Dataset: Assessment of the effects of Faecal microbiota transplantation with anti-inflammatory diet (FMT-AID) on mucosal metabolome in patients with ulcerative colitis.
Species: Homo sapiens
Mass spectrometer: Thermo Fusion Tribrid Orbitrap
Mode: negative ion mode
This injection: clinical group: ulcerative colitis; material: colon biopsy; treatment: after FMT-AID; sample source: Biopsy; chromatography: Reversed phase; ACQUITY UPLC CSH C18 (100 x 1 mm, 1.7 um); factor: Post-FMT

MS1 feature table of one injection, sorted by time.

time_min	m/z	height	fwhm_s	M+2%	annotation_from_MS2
0.34	91.004	2.2e6	24	-
0.40	116.928	1.6e6	31	-
0.40	112.986	1.5e6	10	-
0.45	158.978	2.0e6	7	51
0.48	115.921	6.1e5	7	-
0.48	148.950	3.8e5	7	-
0.48	304.910	3.0e5	7	-
0.48	275.906	2.8e5	7	-
0.48	175.969	2.7e5	7	-
0.51	158.979	7.0e6	7	14
0.51	174.956	4.6e6	9	1
0.51	272.959	2.7e6	5	-
0.51	288.937	1.9e6	5	-
0.51	159.979	8.7e5	7	-
0.51	130.984	8.4e5	7	12
0.51	402.918	4.0e5	5	-
0.51	304.914	3.8e5	5	-
0.54	112.986	8.5e6	9	3	C2F3O2-
0.54	226.966	2.4e6	7	14
0.54	362.942	1.5e6	5	-
0.54	294.954	1.4e6	7	13
0.54	378.917	1.3e6	5	-
0.54	242.944	8.0e5	9	-
0.54	310.930	6.4e5	7	-
0.54	394.891	5.9e5	9	-
0.54	462.880	2.7e5	9	-
0.57	384.936	1.1e6	7	-
0.60	112.986	1.8e7	7	1	C2F3O2-
0.60	248.961	6.8e6	7	-
0.60	264.935	4.4e6	7	-
0.60	332.923	4.1e6	7	-
0.60	128.960	3.8e6	5	-
0.60	316.949	3.3e6	12	-
0.60	180.973	2.6e6	7	-
0.60	348.897	2.5e6	7	-
0.60	416.884	2.4e6	7	-
0.60	400.910	2.3e6	7	-
0.60	484.872	2.3e6	7	-
0.60	468.898	1.8e6	7	-
0.60	280.909	1.6e6	7	-
0.60	500.846	1.5e6	7	-
0.60	196.947	8.9e5	7	-
0.60	364.871	8.5e5	7	-
0.60	130.958	2.9e5	7	-
0.63	173.104	1.1e6	7	-	C6H13N4O2-
0.63	241.092	5.8e5	5	-
0.63	222.050	3.8e5	7	-
0.66	225.062	1.3e7	7	-
0.66	104.035	4.0e6	5	-	C3H7NO3 [M-H]-
0.66	154.062	2.2e6	7	-
0.66	172.023	2.1e6	5	-
0.66	207.999	1.9e6	7	-
0.66	131.046	1.7e6	7	-
0.66	287.009	1.2e6	5	-
0.66	128.035	5.4e5	7	-
0.66	223.973	3.4e5	7	-
0.66	222.000	2.8e5	5	-
0.69	124.007	3.9e7	8	4	C2H7NO3S [M-H]-
0.69	118.051	3.6e6	6	-	C4H9NO3 [M-H]-
0.69	179.056	2.3e6	12	-
0.69	228.064	2.0e6	7	-	C6H15NO6P-
0.69	293.043	1.9e6	6	-
0.69	214.049	1.1e6	7	-
0.69	279.027	9.6e5	6	-
0.69	127.051	8.8e5	7	-
0.69	168.043	8.6e5	7	-
0.69	307.074	8.5e5	5	-
0.69	309.047	7.8e5	6	-
0.69	304.071	6.9e5	5	-
0.69	314.097	5.0e5	5	-
0.69	320.076	4.9e5	6	-
0.69	323.078	3.6e5	7	-
0.69	287.065	3.2e5	6	-
0.69	236.015	3.2e5	6	-
0.69	295.001	3.2e5	6	-
0.69	329.113	3.0e5	6	-
0.69	125.007	2.7e5	6	-
0.69	79.957	2.6e5	5	-
0.72	146.046	1.2e8	6	1	C5H9NO4 [M-H]-
0.72	128.035	1.1e7	6	-
0.72	292.070	2.4e6	6	-
0.72	249.021	2.1e6	10	-	C4H13N2O6S2-
0.72	102.056	2.0e6	8	-
0.72	336.077	1.7e6	5	-
0.72	315.081	1.5e6	5	-
0.72	301.066	1.3e6	6	-
0.72	380.084	1.1e6	6	-
0.72	214.033	1.0e6	8	-
0.72	174.088	8.7e5	8	-
0.72	309.017	6.4e5	6	-
0.72	218.045	6.0e5	5	-
0.72	131.083	5.5e5	8	-
0.72	231.065	5.4e5	5	-
0.72	249.058	5.3e5	6	-
0.72	331.055	4.5e5	5	-
0.72	168.028	4.5e5	6	-
0.72	132.032	4.4e5	6	-
0.72	114.020	4.3e5	8	-
0.72	287.050	4.0e5	8	-
0.72	289.116	2.9e5	8	-
0.75	132.030	4.8e7	6	1
0.75	218.031	3.8e7	6	13
0.75	219.028	3.1e7	6	16
0.75	262.038	2.8e7	6	-
0.75	263.035	1.9e7	6	2
0.75	217.035	1.8e7	6	-
0.75	261.042	1.7e7	6	-
0.75	205.014	1.0e7	10	2
0.75	306.045	7.8e6	6	-
0.75	204.018	7.7e6	10	2
0.75	105.017	5.7e6	8	-
0.75	305.049	5.6e6	6	-
0.75	260.046	5.4e6	6	-
0.75	216.039	4.5e6	6	-
0.75	307.042	4.5e6	6	-
0.75	175.020	3.7e6	6	-
0.75	174.024	3.5e6	6	57
0.75	293.067	3.2e6	6	-
0.75	88.040	2.9e6	8	-
0.75	104.021	2.9e6	6	-
0.75	177.019	2.7e6	6	-
0.75	151.022	2.4e6	6	-
0.75	304.053	2.2e6	6	-
0.75	203.021	1.7e6	10	9
0.75	248.025	1.7e6	8	-
0.75	337.074	1.5e6	6	-
0.75	159.008	1.4e6	8	-
0.75	172.042	1.4e6	6	-
0.75	173.028	1.4e6	6	-
0.75	150.026	1.1e6	6	-
0.75	131.014	1.0e6	6	-
0.75	158.012	1.0e6	6	-
0.75	260.056	9.7e5	6	-
0.75	115.004	9.3e5	8	-
0.75	332.042	9.1e5	6	-
0.75	130.017	8.2e5	6	-
0.75	259.049	8.1e5	6	-
0.75	381.081	7.9e5	6	-
0.75	203.016	7.7e5	6	-
0.75	202.019	7.6e5	8	-
0.75	331.046	7.3e5	6	-
0.75	259.060	7.1e5	6	-
0.75	288.035	6.9e5	6	-
0.75	146.049	6.7e5	6	-
0.75	247.028	5.6e5	8	-
0.75	264.042	5.3e5	6	-
0.75	149.024	5.3e5	6	-
0.75	318.066	5.2e5	6	-
0.75	319.063	5.1e5	6	-
0.75	287.038	4.9e5	6	-
0.75	215.042	4.8e5	6	-
0.75	303.056	4.7e5	6	-
0.75	280.049	4.5e5	6	-
0.75	350.052	4.4e5	6	-
0.75	161.045	4.3e5	6	-
0.75	192.035	4.2e5	6	-
0.75	333.038	4.2e5	5	-
0.75	248.061	4.1e5	8	-
0.75	146.043	3.9e5	8	-
0.75	246.041	3.8e5	6	-
0.75	349.056	3.6e5	6	-
0.75	299.098	3.6e5	8	-
0.75	148.027	3.3e5	6	-
0.75	232.047	3.3e5	6	-
0.75	189.019	3.0e5	8	-
0.75	362.073	2.9e5	6	-
0.75	146.050	2.9e5	6	-
0.75	233.043	2.9e5	6	-
0.75	171.045	2.6e5	6	-
0.77	387.115	3.1e6	8	-
0.77	488.163	2.6e6	6	-
0.77	130.062	2.5e6	6	-
0.77	474.147	2.0e6	6	-
0.77	341.109	1.2e6	8	-
0.77	466.124	1.0e6	6	-
0.77	203.067	7.4e5	8	-
0.77	445.054	6.2e5	8	-	Cdp-ethanolamine, C11H20N4O11P2 [M-H]-
0.77	233.078	4.9e5	8	-
0.77	482.129	3.3e5	6	-
0.77	367.136	3.0e5	6	-
0.77	107.016	2.9e5	15	-
0.80	195.051	2.1e6	8	-
0.80	237.040	1.0e6	8	-
0.80	636.200	6.4e5	5	-
0.80	628.178	5.6e5	5	-
0.80	275.073	5.4e5	5	-
0.80	217.083	3.9e5	5	-
0.80	260.089	3.7e5	10	-
0.80	249.040	3.5e5	6	-
0.80	266.088	3.2e5	8	-
0.82	549.168	5.8e6	5	-
0.82	135.030	3.1e6	10	-
0.82	425.081	2.9e6	7	-
0.82	274.105	2.5e6	9	-	C10H16N3O6-
0.82	601.140	2.3e6	9	5
0.82	439.086	1.5e6	9	-	C12H24O15P-
0.82	181.072	1.4e6	8	-
0.82	229.989	7.6e5	5	-
0.82	244.023	6.4e5	9	-
0.82	165.040	6.1e5	12	-
